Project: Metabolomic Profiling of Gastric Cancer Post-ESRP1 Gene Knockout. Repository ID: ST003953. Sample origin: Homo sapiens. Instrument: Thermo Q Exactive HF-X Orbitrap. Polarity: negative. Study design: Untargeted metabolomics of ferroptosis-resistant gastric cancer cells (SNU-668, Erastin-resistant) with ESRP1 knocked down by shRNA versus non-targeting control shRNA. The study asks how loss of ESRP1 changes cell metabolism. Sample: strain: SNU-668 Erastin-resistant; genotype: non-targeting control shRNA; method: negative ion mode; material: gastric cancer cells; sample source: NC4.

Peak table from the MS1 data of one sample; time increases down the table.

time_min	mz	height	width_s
4.16	221.851	6.5e5	108
4.17	102.956	2.1e6	2
4.17	243.171	3.4e5	3
4.18	90.986	7.9e5	3
4.18	110.925	1.8e6	3
4.18	187.006	3.1e5	6
4.18	495.209	4.2e5	3
4.19	92.927	3.8e6	3
4.19	119.946	1.2e6	13
4.19	108.901	7.6e5	11
4.19	91.019	6.9e5	4
4.19	223.848	6.3e5	111
4.20	289.101	1.2e6	3
4.20	845.395	3.6e5	4
4.20	139.006	3.0e5	35
4.20	333.091	4.8e5	3
4.21	80.974	3.0e6	4
4.21	90.986	7.1e5	1
4.21	110.925	2.0e6	3
4.21	844.894	4.0e5	3
4.21	197.755	2.9e5	2
4.22	172.867	2.9e5	27
4.23	178.977	1.2e6	134
4.23	226.966	8.9e5	147
4.23	189.870	5.8e5	93
4.24	241.119	2.2e6	3
4.25	102.956	2.2e6	7
4.25	644.261	3.3e5	3
4.25	197.858	2.9e5	4
4.26	80.974	2.9e6	5
4.26	293.114	1.2e6	3
4.26	989.863	5.3e5	3
4.26	242.122	3.0e5	3
4.26	111.019	1.6e6	7
4.26	130.983	1.6e6	22
4.26	757.355	3.5e5	3
4.27	96.959	1.9e6	3
4.27	1034.827	6.8e5	5
4.27	989.361	6.4e5	3
4.28	91.018	7.5e5	3
4.28	1035.161	6.4e5	3
4.29	164.839	3.9e5	3
4.29	89.008	3.2e5	17
4.30	1034.493	6.2e5	3
4.32	80.974	3.0e6	2
4.32	197.858	3.1e5	12
4.32	786.874	3.0e5	3
4.33	660.309	3.8e5	3
4.34	279.081	3.0e5	3
4.34	733.818	3.3e5	2
4.34	132.980	3.0e5	16
4.35	82.971	1.3e6	18
4.35	751.313	6.0e5	3
4.35	436.172	5.3e5	3
4.35	501.284	4.0e5	3
4.35	80.974	3.2e6	3
4.35	606.746	3.7e5	2
4.36	110.925	2.2e6	4
4.36	104.953	8.6e5	63
4.38	119.946	1.3e6	13
4.38	102.956	2.3e6	7
4.39	80.974	3.2e6	1
4.39	209.833	2.8e6	132
4.39	167.833	3.1e5	13
4.40	112.985	3.4e6	2
4.40	94.924	2.9e6	18
4.40	110.925	2.2e6	3
4.40	120.954	1.7e6	6
4.40	321.095	3.4e5	3
4.41	80.974	3.0e6	2
4.41	538.287	4.2e5	4
4.43	131.070	5.7e5	5
4.43	111.019	1.7e6	14
4.43	378.167	4.7e5	2
4.44	164.839	4.1e5	2
4.44	110.925	2.2e6	1
4.45	197.756	3.2e5	13
4.46	110.925	2.3e6	1
4.47	130.983	1.4e6	1
4.47	80.974	3.3e6	4
4.47	96.969	1.1e6	24
4.48	108.901	9.7e5	17
4.48	89.039	2.9e5	3
4.49	372.213	5.2e5	3
4.49	197.097	5.2e5	4
4.50	130.983	1.6e6	21
4.51	91.019	8.0e5	2
4.52	275.104	9.2e5	3
4.52	110.925	2.4e6	4
4.52	120.954	1.7e6	7
4.52	159.981	3.7e5	52
4.53	102.956	2.5e6	7
4.55	116.071	7.0e5	106
4.55	227.038	5.5e5	5
4.57	112.985	3.5e6	5
4.57	186.113	2.7e6	3
4.58	102.956	2.4e6	2
4.58	392.146	4.0e5	3
4.58	300.193	3.7e5	2
4.59	108.901	1.0e6	6
4.59	203.844	6.7e5	126
4.59	91.006	3.3e5	4
4.60	114.919	5.0e5	32
4.61	89.039	3.4e5	28
4.61	111.019	1.7e6	14
4.61	287.143	7.4e5	3
4.62	209.045	4.7e5	5
4.62	110.925	2.7e6	3
4.62	82.971	1.6e6	22
4.63	130.086	2.1e6	12
4.63	120.954	1.8e6	6
4.63	277.155	5.8e5	3
4.63	514.323	3.7e6	3
4.63	102.956	2.3e6	7
4.63	358.198	5.0e5	3
4.64	451.328	8.1e5	3
4.65	89.039	2.9e5	3
4.66	80.974	3.7e6	6
4.66	110.925	2.6e6	1
4.66	165.055	2.0e6	4
4.68	130.086	2.0e6	11
4.68	211.113	1.4e6	3
4.68	570.798	7.1e5	3
4.69	80.974	3.7e6	3
4.69	171.831	3.4e5	57
4.70	197.755	3.1e5	20
4.71	120.954	1.9e6	5
4.72	119.946	1.6e6	21
4.72	108.901	1.1e6	10
4.72	967.883	6.6e5	5
4.72	372.213	3.3e5	3
4.73	80.974	3.6e6	1
4.73	102.956	2.4e6	1
4.73	968.886	4.4e5	7
4.74	358.198	2.3e6	3
4.74	340.187	2.9e5	3
4.75	259.816	9.3e5	139
4.77	80.974	3.7e6	3
4.77	731.346	3.4e5	3
4.78	120.954	1.7e6	1
4.78	112.985	3.5e6	2
4.78	116.927	2.5e6	14
4.79	197.858	3.2e5	24
4.80	80.974	3.6e6	1
4.80	102.956	2.3e6	1
4.80	177.844	8.5e5	134
4.80	112.985	3.5e6	5
4.80	818.324	3.8e5	3
4.80	96.959	1.9e6	11
4.83	102.956	2.6e6	4
4.83	184.097	4.0e5	3
4.83	167.836	5.1e5	51
4.84	130.983	1.6e6	10
4.84	161.849	4.0e5	94
4.84	628.251	2.9e5	3
4.85	96.959	2.0e6	3
4.85	179.841	8.5e5	131
4.86	80.974	3.7e6	1
4.86	267.073	9.2e5	73
4.86	745.293	4.1e5	5
4.86	89.039	3.0e5	14
4.86	110.925	3.0e6	13
4.87	296.031	2.9e5	4
4.88	80.974	3.6e6	2
4.88	96.969	9.6e5	10
4.88	112.985	3.3e6	2
4.88	131.889	9.3e5	32
4.89	102.956	2.3e6	2
4.89	120.954	1.9e6	8
4.89	111.019	1.7e6	10
4.89	198.808	7.8e5	132
4.89	173.081	1.6e6	3
4.89	93.007	6.9e5	217
4.89	274.112	4.5e5	3
4.90	80.974	3.6e6	1
4.90	204.066	4.3e5	3
4.91	112.985	3.5e6	1
4.91	608.251	2.9e5	3
4.93	358.198	1.3e6	3
4.95	96.959	1.6e6	17
4.95	172.842	4.6e5	33
4.95	134.864	5.5e5	43
4.96	108.901	1.3e6	14
4.96	150.953	3.1e5	5
4.97	112.985	3.4e6	5
4.97	90.987	8.5e5	9
4.97	197.757	3.1e5	15
4.99	102.956	2.6e6	7
4.99	120.954	2.0e6	7
5.00	110.925	3.2e6	6
5.00	127.869	3.1e5	98
5.01	720.354	3.3e5	2
5.01	693.772	6.9e5	3
5.03	94.924	3.8e6	13
5.03	600.389	4.2e5	3
5.03	130.086	1.9e6	18
5.04	112.985	3.7e6	2
5.04	110.925	3.2e6	1
5.04	196.811	6.5e5	129
5.05	111.019	1.5e6	8
5.05	132.867	8.7e5	37
5.06	116.927	2.2e6	6
5.06	108.901	1.3e6	9
5.07	392.182	3.7e5	3
5.07	112.985	3.6e6	3
5.07	130.983	1.7e6	18
5.08	104.953	9.7e5	50
5.09	160.802	3.0e5	28
5.10	751.285	7.2e5	3
5.11	110.925	3.4e6	6
5.11	112.985	3.4e6	2
5.11	102.956	2.7e6	7
5.12	307.112	2.4e6	9
5.14	247.082	6.8e5	3
5.14	343.088	3.5e5	3
5.15	102.956	2.5e6	3
5.15	275.104	6.3e5	3
5.16	111.019	1.6e6	7
5.16	144.045	3.5e5	5
5.17	392.182	4.8e5	6
5.17	110.925	3.3e6	1
5.17	120.954	2.0e6	9
5.17	229.134	8.4e5	6
5.18	116.927	2.2e6	9
5.18	130.086	1.9e6	49
5.18	96.959	1.4e6	33
5.18	80.916	6.4e5	55
5.18	409.047	3.3e5	3
5.20	112.985	3.3e6	2
5.20	196.943	3.0e5	44
5.21	110.925	3.4e6	2
5.21	102.956	2.6e6	5
5.22	557.329	9.9e5	3
5.23	120.954	2.1e6	5
5.23	225.907	3.5e5	8
5.23	162.876	3.0e5	12
5.23	131.889	1.2e6	19
5.23	202.090	4.4e5	4
5.23	156.895	3.8e5	130
5.24	119.946	1.9e6	31
5.24	92.006	1.4e6	314
5.24	111.019	1.7e6	4
5.25	110.925	3.6e6	4
5.25	108.901	1.4e6	7
5.26	82.971	2.0e6	33
5.26	89.039	3.2e5	14
5.26	160.880	3.0e5	13
5.27	144.869	3.2e5	26
5.28	112.984	3.6e6	1
5.29	301.159	1.6e6	3
5.29	163.846	3.6e5	10
5.29	150.953	2.9e5	15
5.29	120.954	1.9e6	4
5.29	217.108	5.2e5	3
5.30	154.898	5.6e5	122
5.32	82.971	1.9e6	3
5.32	237.076	4.8e5	2
5.32	89.007	3.4e5	56
5.32	116.927	2.2e6	7
5.33	110.925	3.6e6	3
5.33	111.019	1.7e6	3
5.34	197.860	3.2e5	14
5.35	112.985	3.6e6	5
5.35	130.983	1.7e6	5
5.35	303.138	3.3e5	3
5.35	116.071	6.8e5	42
5.36	197.757	3.3e5	19
5.36	159.981	3.5e5	1
5.38	264.181	4.1e5	3
5.38	120.954	2.1e6	4
5.39	168.849	3.1e5	26
5.39	311.974	3.0e5	66
5.41	169.833	6.5e5	113
5.42	111.019	1.7e6	7
5.42	82.971	2.3e6	8
5.42	130.983	1.4e6	3
5.42	925.923	4.3e5	3
5.42	253.827	3.1e5	26
5.45	159.981	3.0e5	5
5.47	120.954	2.0e6	2
5.47	572.253	7.8e5	2
5.47	139.006	4.4e5	13
5.47	150.953	3.1e5	8
5.47	112.984	3.4e6	2
5.48	108.901	1.6e6	12
5.49	132.867	1.3e6	25
5.49	162.798	3.5e5	15
5.51	226.027	9.5e5	3
5.51	241.054	8.0e5	4
5.51	228.024	3.5e5	3
5.51	156.865	3.3e5	21
5.51	146.866	2.9e5	14
5.52	168.948	5.3e5	51
5.52	182.885	3.4e5	33
5.52	170.846	3.0e5	19
5.52	112.985	3.8e6	12
5.52	211.946	3.3e6	30
5.52	255.822	2.6e6	139
5.52	182.976	3.3e5	28
5.53	120.954	2.4e6	8
5.53	130.983	1.8e6	7
5.53	234.935	6.9e5	70
5.53	206.972	4.0e5	31
5.54	152.883	4.3e5	41
5.54	189.113	3.1e5	3
5.55	108.901	1.7e6	5
5.55	772.336	3.8e5	3
5.55	90.027	8.1e5	30
5.56	182.882	3.0e5	18
5.57	346.824	2.9e5	13
5.57	320.888	3.5e5	18
5.60	270.892	9.9e5	30
5.60	168.835	5.1e5	21
5.60	367.882	4.5e5	17
5.60	150.953	4.0e5	15
5.61	246.866	3.6e6	53
5.61	282.918	1.0e6	62
5.61	321.202	7.0e5	3
5.61	240.043	2.7e6	3
5.61	243.873	1.9e6	34
5.61	111.019	1.7e6	88
5.61	296.910	9.5e5	35
5.61	298.907	6.4e5	31
5.61	253.922	5.0e5	40
5.61	236.932	4.6e5	49
5.61	172.830	3.8e5	41
5.62	312.857	5.0e5	33
5.62	174.839	4.7e5	90
5.63	237.838	4.9e5	16
5.63	256.902	2.8e5	9
5.63	248.864	8.7e5	29
5.63	114.988	6.0e5	120
5.63	189.112	5.0e5	3
5.63	393.900	4.7e5	21
5.63	310.860	4.0e5	13
5.63	244.964	3.1e5	2
5.64	120.954	2.6e6	6
5.64	130.983	1.8e6	7
5.64	258.893	6.3e5	26
5.64	377.911	4.4e5	21
5.64	232.911	2.9e5	28
5.64	245.870	1.9e6	45
5.64	224.906	1.2e6	53
5.64	167.836	5.2e5	47
5.64	138.890	3.8e5	8
5.65	259.862	7.7e5	30
5.65	263.857	4.8e5	11
5.65	245.139	4.6e5	5
5.65	184.934	4.1e5	23
5.66	271.888	3.4e6	43
5.66	102.956	2.9e6	26
5.66	228.900	4.5e5	28
5.66	294.796	3.1e5	13
5.66	255.899	2.6e6	55
5.66	247.867	8.6e5	41
5.66	226.809	7.7e5	23
5.66	139.941	4.2e5	7
5.67	368.878	1.1e6	30
5.67	226.903	1.0e6	65
5.67	376.910	9.5e5	44
5.67	378.907	7.4e5	38
5.67	386.939	5.5e5	41
5.67	358.850	4.5e5	13
5.67	138.889	4.0e5	15
5.68	283.914	9.5e5	50
5.68	366.881	8.8e5	32
5.68	222.814	5.5e5	21
5.68	75.008	4.3e5	52
5.68	134.894	3.6e6	16
5.68	122.951	1.1e6	99
5.68	290.950	8.0e5	38
5.68	235.841	7.7e5	24
5.68	135.894	4.7e5	18
5.68	228.806	4.2e5	11
5.68	106.956	4.0e5	18
5.68	121.955	3.6e5	28
5.68	395.897	3.5e5	5
5.68	300.831	3.4e5	8
5.68	360.847	3.0e5	13
5.69	152.943	1.2e6	89
5.69	251.925	7.0e5	50
5.69	92.959	5.2e5	66
5.69	177.965	4.9e5	17
5.69	159.981	4.3e5	11
5.70	102.956	2.9e6	4
5.70	136.891	1.2e6	24
5.70	245.043	6.0e5	3
5.70	330.917	3.3e5	11
5.70	247.041	3.0e5	1
5.70	169.934	5.1e5	11
5.71	112.985	3.6e6	3
5.71	134.864	1.3e6	44
5.71	151.947	1.0e6	97
5.71	170.832	7.1e5	55
5.71	113.923	4.7e5	30
5.71	322.885	3.4e5	21
5.71	132.867	2.0e6	20
5.71	376.218	1.1e6	9
5.71	136.862	6.3e5	27
5.71	138.949	3.6e5	41
